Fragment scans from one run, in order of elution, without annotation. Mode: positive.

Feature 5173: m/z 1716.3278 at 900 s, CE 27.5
118.7429=7
127.9248=7
144.7520=7
163.8694=7
188.2007=9
206.5796=8
225.7922=8
282.9420=10
431.4507=14
442.2165=11
652.6048=100
776.5948=62
779.5253=18
782.3743=16
835.6750=35

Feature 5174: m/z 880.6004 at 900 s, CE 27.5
66.0446=4
73.1048=5
86.0965=31
91.9512=26
103.1423=5
146.9823=100
184.0739=33
330.3644=5
418.8877=6
607.5706=32
629.5512=45
753.5433=25
812.6133=30

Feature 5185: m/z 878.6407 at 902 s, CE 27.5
86.0967=31
87.1000=5
91.9514=14
146.9824=17
184.0739=93
185.0776=22
186.0784=7
354.8725=4
626.5861=15
627.5903=100
750.5816=8
751.5847=67
810.6538=19

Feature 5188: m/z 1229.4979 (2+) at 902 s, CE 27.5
198.1573=6
199.1725=8
251.7727=7
261.2530=6
438.8766=9
492.5546=8
626.5889=55
627.5934=11
652.6014=100
653.6061=21
672.9816=9
750.5811=50
751.5859=15
776.5961=87
777.6042=31
809.6578=31
835.6661=53
836.6777=13
926.3450=11
1439.6819=9

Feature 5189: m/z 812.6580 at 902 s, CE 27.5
86.0967=34
146.9822=100
184.0739=29
607.5671=23
629.5449=29
753.5433=10

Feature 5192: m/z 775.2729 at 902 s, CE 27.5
86.0968=5
91.0577=6
149.0458=4
167.0560=14
168.0568=5
184.0739=100
185.0773=8
225.0435=15
226.0445=6
227.0414=6
239.0956=24
240.0966=16
241.0928=13
299.0626=8
300.0626=8
301.0603=6

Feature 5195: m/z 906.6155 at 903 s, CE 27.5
86.0967=29
91.9500=62
91.9555=26
146.9820=100
197.2378=15
220.8888=13
388.1379=16
633.5854=30
655.5646=55
750.5785=17
779.5590=33
838.6349=28

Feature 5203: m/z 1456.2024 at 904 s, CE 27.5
158.0330=11
158.9265=11
184.0730=14
205.0859=12
375.2131=13
623.1379=13
626.5869=82
652.6049=100
750.5788=63
776.5939=66
809.6467=21
1112.2997=16
1176.6659=19

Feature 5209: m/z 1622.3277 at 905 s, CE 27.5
146.9818=16
184.0737=10
198.0891=6
287.5803=4
552.7715=6
577.5533=5
626.5856=93
627.5909=52
652.6021=100
653.6064=65
750.5809=66
751.5829=52
776.5944=70
777.6003=48
809.6512=31
810.6616=19
835.6700=21
836.6714=20
1240.1345=6

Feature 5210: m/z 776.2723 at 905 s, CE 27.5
91.9499=21
168.0561=6
184.0741=100
185.0786=18
225.0447=10
239.0967=13
241.0949=9
352.0657=9
362.3620=6
615.7233=5
652.6057=10
708.8648=6

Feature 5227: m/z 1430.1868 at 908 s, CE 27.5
125.0314=5
146.9821=18
178.0261=5
275.8068=5
304.9866=5
446.4570=5
626.5859=100
709.2773=6
750.5811=82
809.6486=26

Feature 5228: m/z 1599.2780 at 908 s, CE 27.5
146.9821=25
184.0741=29
198.0887=4
233.9668=4
285.0967=5
308.3065=5
378.7761=6
443.5629=6
593.4208=6
626.5862=100
627.5882=59
628.5930=32
629.5558=16
750.5813=73
751.5853=46
752.5831=25
753.5533=10
809.6567=27
810.6585=11
811.6633=13
812.6210=13
1293.3169=7

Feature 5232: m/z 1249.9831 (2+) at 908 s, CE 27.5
172.0924=9
271.1427=12
345.6575=12
626.5841=78
627.5894=48
652.6011=19
750.5821=100
751.5846=56
776.5956=39
777.6006=21
809.6548=65
810.6584=35
835.6737=34
836.6865=18
1716.5862=18

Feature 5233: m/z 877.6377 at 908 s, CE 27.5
86.0967=27
146.9821=18
184.0740=43
185.0773=5
626.5867=100
750.5799=66
809.6545=17

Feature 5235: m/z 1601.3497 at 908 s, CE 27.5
146.9821=8
184.0739=100
185.0767=4
215.2291=4
271.4066=4
329.2582=4
552.4984=5
626.5811=23
627.5923=24
628.5914=6
728.5516=6
750.5843=16
751.5891=13
752.5884=10
873.2749=6

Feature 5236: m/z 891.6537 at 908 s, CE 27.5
70.9176=9
86.0968=39
91.9493=35
135.0426=9
146.9821=26
184.0740=82
219.0135=9
276.8899=12
292.3066=11
427.9601=12
626.5847=100
750.5808=70
764.5596=15
809.6588=20

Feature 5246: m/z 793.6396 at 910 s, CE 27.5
91.9499=5
184.0740=47
185.0774=14
186.0787=12
252.2693=12
253.2728=4
264.2694=100
265.2728=58
282.2801=7
283.2841=6

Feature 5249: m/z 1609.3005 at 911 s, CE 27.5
146.9812=16
177.8471=15
184.0741=26
202.2366=16
432.3047=20
606.9328=23
626.5850=100
627.5867=45
653.8575=30
750.5814=63
751.5813=28
809.6672=24
885.3222=22

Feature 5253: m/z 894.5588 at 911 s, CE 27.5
86.0967=19
91.9484=9
91.9544=9
146.9822=11
184.0740=100
185.0444=5
185.0776=22
196.0073=7
304.7594=5
377.8542=5
420.0868=5
626.5871=38
750.5806=27
826.4148=8
826.5709=62

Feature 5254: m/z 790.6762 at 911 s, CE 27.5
184.0741=100

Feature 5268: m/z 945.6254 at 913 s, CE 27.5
86.0970=23
91.9527=18
146.9830=10
229.0481=6
343.8786=5
374.7480=6
385.3197=6
507.8278=6
601.8743=5
626.5870=100
750.5800=75
809.6462=23

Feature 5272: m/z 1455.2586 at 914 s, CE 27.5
146.9821=17
292.9849=12
598.1922=14
626.5911=100
750.5798=81
809.6480=25

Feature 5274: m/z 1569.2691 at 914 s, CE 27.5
112.1380=5
127.1195=6
127.2633=5
128.6969=6
136.7072=5
184.0739=100
214.6795=6
229.1714=7
283.8736=7
451.3370=9
626.5897=11
1509.0887=10

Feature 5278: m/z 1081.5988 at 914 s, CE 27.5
74.8804=12
86.0968=16
91.9476=24
91.9537=76
268.8244=12
317.2587=14
336.2589=13
626.5874=77
750.5840=100
809.6478=36

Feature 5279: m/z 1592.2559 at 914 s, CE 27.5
110.6497=18
111.7235=17
116.8863=17
121.5409=16
130.5122=20
444.8233=38
600.1828=30
626.5891=100
627.5951=52
750.5842=64
1059.8503=43

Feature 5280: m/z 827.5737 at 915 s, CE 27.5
86.0967=4
91.9479=9
91.9545=13
167.9813=5
184.0739=100
185.0775=15
827.5760=22

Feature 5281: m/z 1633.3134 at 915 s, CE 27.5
146.9816=43
219.5930=43
241.5466=36
269.9327=42
336.3391=46
434.0334=52
481.9293=52
626.5836=97
763.5702=64
764.5703=100
832.6706=59

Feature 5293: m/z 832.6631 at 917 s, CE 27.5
91.9525=1
146.9823=1
184.0737=1
387.2951=1
524.1501=1
649.5195=1
652.6025=1
670.6165=1
832.6662=100

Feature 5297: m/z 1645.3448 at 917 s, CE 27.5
138.7279=13
143.0349=12
159.2211=14
177.9922=17
244.5851=19
359.9156=21
626.3828=25
652.6052=100
776.6005=58
832.6624=32
833.6753=61
834.6765=37
835.6762=47

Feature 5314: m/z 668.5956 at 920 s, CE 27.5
62.0833=3
91.9493=11
91.9557=6
190.1304=3
354.3859=3
467.1574=3
654.9530=3
668.5981=100

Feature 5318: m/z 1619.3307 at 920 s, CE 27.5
146.9799=20
147.2513=21
148.8860=21
241.1341=24
322.5175=28
330.3690=26
626.5856=99
627.5992=47
750.5831=100
751.5840=78
809.6559=37

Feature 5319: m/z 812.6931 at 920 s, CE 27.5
86.0967=26
91.9521=11
95.0859=4
146.9822=81
184.0739=100
185.0771=8
264.2676=10
265.2722=8
607.5686=20
628.5955=6
629.5429=17
744.1943=5
753.5519=10

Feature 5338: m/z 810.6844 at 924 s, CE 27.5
86.0967=16
146.9823=16
184.0740=100
264.2695=11
626.5889=7
627.5902=47
751.5844=15

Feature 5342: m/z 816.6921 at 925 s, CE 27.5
184.0739=100

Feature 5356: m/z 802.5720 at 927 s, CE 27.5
86.0966=6
91.9521=10
167.9805=12
184.0739=100
185.0779=14
185.9914=6
186.0789=5
802.5724=42

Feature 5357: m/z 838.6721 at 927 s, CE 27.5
86.0966=23
91.9487=13
91.9548=8
146.9821=47
162.8620=5
184.0739=100
383.7325=5
400.6882=5
450.9258=5
487.7349=5
510.3351=5
540.2648=5
655.6028=18
779.5930=12
838.6749=68

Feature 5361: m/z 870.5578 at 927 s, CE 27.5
86.0971=10
91.9515=18
161.0707=7
167.9805=12
184.0738=100
185.0779=25
512.9929=8
739.8781=9
802.5719=99

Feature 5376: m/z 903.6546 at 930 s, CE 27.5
86.0967=22
91.9505=9
146.9823=17
184.0741=28
652.6024=100
776.5964=56
835.6664=13

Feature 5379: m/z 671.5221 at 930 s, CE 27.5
91.9514=36
154.0054=7
242.8009=8
391.6998=10
515.0696=9
529.3904=9
585.4487=18
615.4633=23
671.5255=100

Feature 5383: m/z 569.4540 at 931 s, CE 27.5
91.9509=48
398.0432=10
512.3857=20
513.3936=15
569.4554=100

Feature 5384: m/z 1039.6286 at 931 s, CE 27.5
86.0969=19
91.9525=19
146.9823=15
190.0369=8
203.1533=9
249.1982=9
283.1670=8
652.6038=100
776.5983=88
835.6611=35

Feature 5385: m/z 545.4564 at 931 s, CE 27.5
91.0055=7
91.9522=26
182.9227=9
545.4590=100

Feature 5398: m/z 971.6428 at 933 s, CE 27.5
86.0966=18
91.9532=18
146.9818=9
203.1802=4
219.1758=9
334.8130=4
361.2741=13
362.2758=8
392.2933=5
652.6016=100
776.5979=48
835.6613=8

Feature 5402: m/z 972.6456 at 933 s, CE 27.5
86.0968=26
91.9507=63
146.9826=17
162.0242=12
359.0143=14
497.5870=13
627.3780=12
652.6019=19
653.6089=100
777.5997=70
836.6602=18

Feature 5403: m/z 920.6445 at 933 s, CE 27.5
86.0967=24
91.9513=63
184.0744=29
268.1524=19
322.0948=16
345.8518=17
652.6030=100
712.4438=18
776.5936=42

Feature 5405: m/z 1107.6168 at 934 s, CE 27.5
86.0965=14
91.9527=52
144.9225=11
146.9819=15
182.8683=13
272.2992=11
652.6041=100
776.6003=73
835.6618=48

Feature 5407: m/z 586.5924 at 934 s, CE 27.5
60.0795=8
91.9491=19
95.0031=10
264.2696=100

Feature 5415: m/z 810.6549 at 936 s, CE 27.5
86.0967=9
91.9527=5
146.9823=6
184.0740=100
627.5944=13
751.5765=5

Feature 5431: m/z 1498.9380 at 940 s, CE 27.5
138.0553=39
186.0765=100
204.0875=91
248.0720=24
264.2685=51
332.2487=27
629.3329=28
791.6736=29
883.3055=30
1207.1478=35

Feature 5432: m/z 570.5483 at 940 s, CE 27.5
57.0703=78
67.0546=26
69.0701=38
71.0860=61
81.0702=48
83.0855=34
85.1015=46
91.9531=80
95.0859=96
97.1016=30
109.1016=46
142.1674=26
272.2956=27
570.5480=100

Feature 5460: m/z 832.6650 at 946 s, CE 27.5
86.0968=3
91.9475=3
91.9526=11
92.0286=3
125.8800=3
146.9823=6
184.0748=12
301.3423=3
463.2437=3
525.7443=3
701.9546=3
779.5405=3
832.6675=100

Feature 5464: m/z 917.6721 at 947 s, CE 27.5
86.0969=21
91.9527=76
146.9828=26
666.6198=100
790.6064=48
820.9854=23

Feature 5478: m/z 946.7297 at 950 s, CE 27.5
91.9495=52
91.9549=26
219.1773=25
307.3033=18
337.2739=100
346.1020=21
392.2970=23
435.2382=25

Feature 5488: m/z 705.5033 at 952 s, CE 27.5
71.0858=43
91.9486=48
91.9544=59
120.9359=24
130.9758=25
221.0756=22
319.9276=29
327.0784=100
357.1677=37
447.7708=29
453.2209=56
456.4268=27
579.3600=95
593.9406=26
705.5003=72

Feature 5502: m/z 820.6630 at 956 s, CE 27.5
91.9528=41
138.8922=10
184.0744=41
301.8676=9
336.6981=10
360.6970=11
619.4030=12
694.9872=13
820.6655=100

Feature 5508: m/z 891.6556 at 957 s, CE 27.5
86.0967=23
91.9530=4
146.9822=16
640.6022=100
764.5950=67
823.6669=15

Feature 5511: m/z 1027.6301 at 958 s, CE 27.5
84.9062=5
86.0967=20
91.9517=28
146.9821=9
309.2806=7
313.9135=6
640.6020=85
764.4650=10
764.5939=100
823.6709=34
941.8362=7

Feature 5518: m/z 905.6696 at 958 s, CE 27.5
83.9733=8
86.0966=20
91.9485=20
91.9545=13
146.9823=20
184.0737=100
185.0767=13
518.5050=10
640.6027=59
677.0693=9
702.0219=9
764.5964=47
818.6126=10

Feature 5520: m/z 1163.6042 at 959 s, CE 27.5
86.0971=20
91.9483=37
91.9545=47
111.9139=13
158.8084=13
640.6013=94
764.5976=100
823.6666=77

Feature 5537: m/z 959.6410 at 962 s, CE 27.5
86.0967=21
91.9538=10
146.9821=15
465.1274=5
640.6023=100
764.5952=72
823.6660=19

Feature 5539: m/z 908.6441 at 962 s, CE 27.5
75.8879=8
86.0966=25
91.9510=51
640.6021=100
764.5975=80
823.6642=18

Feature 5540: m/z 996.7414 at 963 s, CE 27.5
76.9661=27
91.9511=98
130.1582=26
219.1751=74
387.2909=100
392.2953=60
452.4356=28

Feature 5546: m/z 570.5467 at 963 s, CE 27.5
55.0550=27
57.0704=57
70.9964=24
71.0859=47
81.0704=56
83.0860=25
91.9480=49
91.9534=65
95.0859=71
109.1017=51
110.1278=29
121.1014=37
570.5444=100

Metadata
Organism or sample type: Mus musculus
Acquired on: Thermo Q Exactive Orbitrap
Material: blood plasma
Medium: high-fat diet
Treatment: dimethyl fumarate
Run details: diet: HFD; sample source: Plasma; chromatography: Reversed phase; Thermo Acclaim C30 (150 x 2.1mm,3um)
Data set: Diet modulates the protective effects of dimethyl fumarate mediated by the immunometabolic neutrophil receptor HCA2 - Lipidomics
